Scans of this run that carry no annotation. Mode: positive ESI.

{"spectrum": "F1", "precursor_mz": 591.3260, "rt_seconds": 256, "masses": [591.3284, 494.2759, 379.2113, 352.2191, 351.2170, 253.1518, 252.1485, 229.1552, 213.1226, 116.0704], "heights": [61, 11, 32, 19, 78, 24, 100, 16, 16, 17]}

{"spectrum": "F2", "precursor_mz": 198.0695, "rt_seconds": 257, "masses": [186.0355, 183.0862, 182.0820, 181.0755, 173.0301, 170.0826, 169.0761, 155.0686, 154.0658, 130.0646], "heights": [21, 11, 100, 92, 10, 27, 11, 10, 33, 22]}

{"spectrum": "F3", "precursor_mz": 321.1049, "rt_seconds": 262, "masses": [319.1392, 277.1275, 231.1243, 215.0637, 214.0556, 182.0831, 163.0610, 146.0347, 108.0546, 107.0478], "heights": [13, 49, 33, 100, 24, 11, 33, 30, 19, 16]}

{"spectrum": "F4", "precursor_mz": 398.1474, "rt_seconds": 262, "masses": [380.1352, 324.2067, 251.1150, 250.1121, 212.1260, 194.0491, 182.0493, 169.0743, 155.0576, 120.0808], "heights": [16, 13, 11, 61, 12, 28, 100, 16, 11, 13]}

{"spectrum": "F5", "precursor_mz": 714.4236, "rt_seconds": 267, "masses": [356.2258, 327.2047, 314.2032, 255.1141, 229.1516, 228.1326, 219.1335, 215.1368, 200.1403, 129.1026], "heights": [33, 29, 38, 37, 52, 43, 100, 46, 33, 54]}

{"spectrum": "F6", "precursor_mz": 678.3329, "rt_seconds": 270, "masses": [354.1372, 353.1342, 326.2058, 326.1424, 325.1394, 258.0600, 229.1541, 211.1439, 183.1495, 116.0696], "heights": [17, 56, 37, 23, 100, 26, 36, 46, 52, 24]}

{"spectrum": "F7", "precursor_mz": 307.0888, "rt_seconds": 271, "masses": [307.0892, 214.0563, 213.0531, 184.0933, 183.0899, 182.0834, 181.0770, 165.0511, 125.0064, 110.0728], "heights": [100, 9, 9, 10, 42, 89, 13, 5, 17, 5]}

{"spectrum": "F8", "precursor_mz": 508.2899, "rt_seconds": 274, "masses": [508.2898, 411.2372, 393.2284, 366.2346, 365.2320, 266.1642, 253.1516, 252.1488], "heights": [27, 11, 9, 6, 25, 6, 18, 100]}

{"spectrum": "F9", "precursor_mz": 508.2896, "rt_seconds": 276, "masses": [508.2906, 411.2346, 366.2337, 365.2310, 281.1477, 266.1654, 253.1518, 252.1485, 245.1146, 116.0704], "heights": [26, 14, 5, 20, 8, 14, 12, 100, 5, 6]}

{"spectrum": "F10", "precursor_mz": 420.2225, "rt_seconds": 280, "masses": [420.2249, 205.1271, 204.1242, 149.0619, 148.0618, 137.0639, 136.0616, 110.0724], "heights": [11, 13, 68, 6, 75, 7, 100, 5]}

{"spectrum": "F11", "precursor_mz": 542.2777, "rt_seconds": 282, "masses": [447.2208, 337.2218, 284.1588, 266.1272, 245.1280, 217.1332, 213.0851, 183.1496, 155.0819, 136.0767], "heights": [55, 64, 65, 58, 50, 62, 100, 59, 77, 99]}

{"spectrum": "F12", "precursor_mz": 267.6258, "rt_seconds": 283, "masses": [213.0645, 212.0811, 185.0703, 181.0743, 178.1340, 168.0647, 167.0603, 141.0523, 140.0489, 110.0711], "heights": [12, 12, 79, 8, 9, 13, 100, 8, 15, 58]}

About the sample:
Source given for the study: environmental samples
Instrument: maXis
Study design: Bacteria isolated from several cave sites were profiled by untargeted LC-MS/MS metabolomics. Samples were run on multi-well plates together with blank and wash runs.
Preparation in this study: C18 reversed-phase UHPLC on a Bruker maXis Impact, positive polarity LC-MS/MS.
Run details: material: bacterial isolate; setting: cave
Data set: Cave Bacteria Metabolic Profiling
